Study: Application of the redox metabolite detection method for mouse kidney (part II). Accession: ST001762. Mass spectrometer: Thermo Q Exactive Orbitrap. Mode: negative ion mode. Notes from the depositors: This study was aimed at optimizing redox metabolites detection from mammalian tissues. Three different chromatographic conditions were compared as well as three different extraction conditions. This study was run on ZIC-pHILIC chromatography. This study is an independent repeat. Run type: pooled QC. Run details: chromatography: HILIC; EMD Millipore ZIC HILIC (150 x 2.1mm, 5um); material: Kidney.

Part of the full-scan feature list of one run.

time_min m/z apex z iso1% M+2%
5.31 106.996 1.3e5 - - -
5.31 140.982 1.2e5 - - -
5.31 301.057 1.1e5 - - -
5.31 276.932 1.0e5 - - -
5.31 250.145 9.9e4 - - -
5.31 188.061 9.4e4 - - -
5.31 179.056 8.8e4 - - -
5.34 201.024 2.6e5 - - -
5.34 124.004 1.8e5 - - -
5.34 401.012 1.8e5 - - -
5.34 361.076 1.3e5 - - -
5.34 435.090 7.6e4 - - -
5.36 156.030 5.6e5 - - -
5.36 221.012 5.0e5 - - -
5.36 315.034 3.4e5 1 18 -
5.36 197.006 3.2e5 - - -
5.36 146.046 3.0e5 - - -
5.36 135.945 2.9e5 - - -
5.36 289.037 2.5e5 - - -
5.36 89.002 2.4e5 - - -
5.36 403.057 1.9e5 - - -
5.36 294.055 1.6e5 - - -
5.36 130.931 1.1e5 - - -
5.36 131.035 1.0e5 - - -
5.36 120.999 8.4e4 - - -
5.36 287.990 8.4e4 - - -
5.36 226.083 7.5e4 - - -
5.38 245.048 5.9e5 - - -
5.39 288.986 3.3e5 1 13 -
5.39 251.004 2.3e5 - - -
5.39 293.997 2.0e5 1 3 -
5.39 148.033 1.6e5 - - -
5.39 98.025 1.2e5 - - -
5.39 267.233 1.1e5 - - -
5.39 347.043 8.0e4 - - -
5.41 396.971 5.5e5 - - -
5.41 294.994 5.5e5 - - -
5.41 101.061 3.5e5 - - -
5.41 115.021 2.2e5 - - -
5.41 244.051 1.8e5 - - -
5.41 270.975 1.4e5 - - -
5.41 417.007 1.3e5 - - -
5.41 91.031 1.1e5 - - -
5.41 227.072 8.0e4 - - -
5.44 155.002 2.5e5 - - -
5.44 297.047 1.2e5 - - -
5.44 185.009 1.1e5 - - -
5.44 224.083 8.9e4 - - -
5.44 223.028 7.7e4 - - -
5.46 283.103 1.6e5 - - -
5.46 292.093 9.4e4 - - -
5.46 225.186 8.4e4 - - -
5.48 103.015 7.2e5 - - -
5.48 161.009 2.2e5 - - -
5.48 235.082 2.2e5 - - -
5.48 399.236 1.8e5 1 21 -
5.48 794.560 1.1e5 - - -
5.48 405.066 1.0e5 - - -
5.48 213.982 1.0e5 - - -
5.48 391.065 7.5e4 - - -
5.48 200.174 7.5e4 - - -
5.51 291.089 6.4e5 - - -
5.51 392.048 2.5e5 1 23 -
5.51 122.968 2.3e5 - - -
5.51 184.961 1.1e5 - - -
5.51 192.998 1.1e5 - - -
5.51 142.087 1.1e5 - - -
5.51 456.940 9.7e4 1 11 -
5.51 141.092 8.8e4 - - -
5.51 431.588 7.9e4 - - -
5.53 387.078 3.3e5 1 12 -
5.53 113.024 3.8e5 - - -
5.53 99.009 2.2e5 - - -
5.53 290.093 1.8e5 - - -
5.53 229.048 1.3e5 - - -
5.53 386.082 1.2e5 - - -
5.53 195.049 9.6e4 - - -
5.53 522.912 8.7e4 - - -
5.55 394.986 1.2e5 - - -
5.56 89.028 7.0e5 - - -
5.56 386.974 1.2e5 - - -
5.56 256.067 7.8e4 - - -
5.58 89.029 1.8e5 - - -
5.58 159.030 1.3e5 - - -
5.58 387.152 1.3e5 - - -
5.58 349.081 9.8e4 - - -
5.58 392.089 9.4e4 - - -
5.58 485.169 8.8e4 - - -
5.61 137.105 7.2e5 - - -
5.61 161.046 5.6e5 - - -
5.61 215.054 2.1e5 - - -
5.61 142.999 1.8e5 - - -
5.61 324.167 1.2e5 - - -
5.61 375.023 1.1e5 - - -
5.61 315.056 8.8e4 - - -
5.61 395.137 8.5e4 - - -
5.61 135.045 8.4e4 - - -
5.61 239.077 8.2e4 - - -
5.63 152.002 6.5e5 - - -
5.63 265.025 4.5e5 - - -
